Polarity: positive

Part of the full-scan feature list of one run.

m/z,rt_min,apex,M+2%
302.305,5.49,3.5e4,-
279.099,5.50,5.1e4,-
225.090,5.50,3.8e4,-
214.918,5.51,9.8e5,-
84.959,5.51,8.4e5,-
344.878,5.51,1.8e5,-
232.929,5.51,8.9e4,-
298.043,5.51,3.3e4,-
362.887,5.51,2.6e4,-
214.091,5.52,5.0e4,-
272.203,5.55,4.3e4,-
354.284,5.61,9.7e4,2
359.239,5.61,8.3e4,4
337.105,5.62,1.2e5,2
158.028,5.69,2.7e4,-
289.143,5.74,6.7e5,1
149.061,5.74,7.9e4,-
255.196,5.83,1.9e5,1
299.219,5.84,1.3e5,6
214.918,6.01,9.4e5,-
84.959,6.01,8.0e5,-
232.928,6.01,8.9e4,-
195.974,6.01,6.5e4,-
279.093,6.01,4.2e4,-
298.043,6.01,3.2e4,-
362.887,6.01,2.6e4,-
81.522,6.02,2.5e4,-
279.233,6.16,1.5e5,-
457.276,6.18,2.5e4,5
303.231,6.24,5.1e4,-
752.512,6.26,5.8e4,8
269.210,6.27,4.2e5,1
313.236,6.27,3.2e5,1
708.487,6.28,1.5e5,6
357.261,6.28,2.8e4,-
713.441,6.28,3.0e4,8
664.462,6.30,2.6e5,5
669.418,6.30,5.0e4,7
496.339,6.31,1.1e5,3
620.435,6.32,3.9e5,5
625.391,6.32,7.2e4,6
576.409,6.33,4.5e5,4
581.367,6.33,1.0e5,4
532.386,6.35,3.9e5,4
537.340,6.35,1.3e5,4
488.357,6.36,2.4e5,3
493.313,6.36,1.9e5,3
421.233,6.36,5.7e4,3
471.330,6.37,2.6e4,-
449.289,6.37,2.0e5,3
444.332,6.37,1.1e5,3
427.305,6.37,3.3e4,-
405.261,6.38,2.1e5,2
361.235,6.38,1.4e5,2
472.361,6.38,2.8e4,4
317.208,6.38,2.6e4,-
428.333,6.38,2.4e4,-
303.231,6.40,2.8e4,-
438.297,6.47,2.5e5,4
482.361,6.48,1.2e5,3
104.108,6.48,3.2e4,-
480.346,6.49,4.8e4,-
214.919,6.51,9.9e5,-
84.959,6.51,8.6e5,-
344.878,6.51,1.7e5,-
298.044,6.51,3.1e4,-
383.204,6.55,2.2e5,2
411.094,6.56,2.5e4,22
375.250,6.66,2.8e4,-
283.223,6.70,2.3e5,1
327.252,6.70,1.7e5,2
284.226,6.71,2.8e4,-
228.233,6.72,8.2e4,-
425.215,7.00,2.8e5,2
214.918,7.01,9.2e5,-
84.959,7.01,7.7e5,-
344.878,7.01,1.6e5,-
232.928,7.01,9.3e4,-
341.180,7.20,1.4e5,-
285.221,7.20,3.3e4,-
303.234,7.21,5.0e5,2
359.151,7.21,3.2e4,-
735.417,7.22,4.7e4,9
466.330,7.22,5.6e4,8
485.112,7.26,2.5e4,26
279.229,7.28,3.8e4,-
279.233,7.34,4.3e4,-
367.194,7.46,1.9e5,3
351.217,7.46,3.4e4,15
329.250,7.46,1.4e6,1
373.213,7.46,1.2e5,2
311.236,7.46,9.6e4,2
385.167,7.46,9.3e4,34
214.918,7.51,9.2e5,-
84.959,7.51,7.7e5,-
237.222,7.54,9.7e4,-
352.177,7.54,2.5e4,36
311.150,7.54,2.5e4,42
219.210,7.54,3.0e4,-
742.496,7.55,1.1e5,-
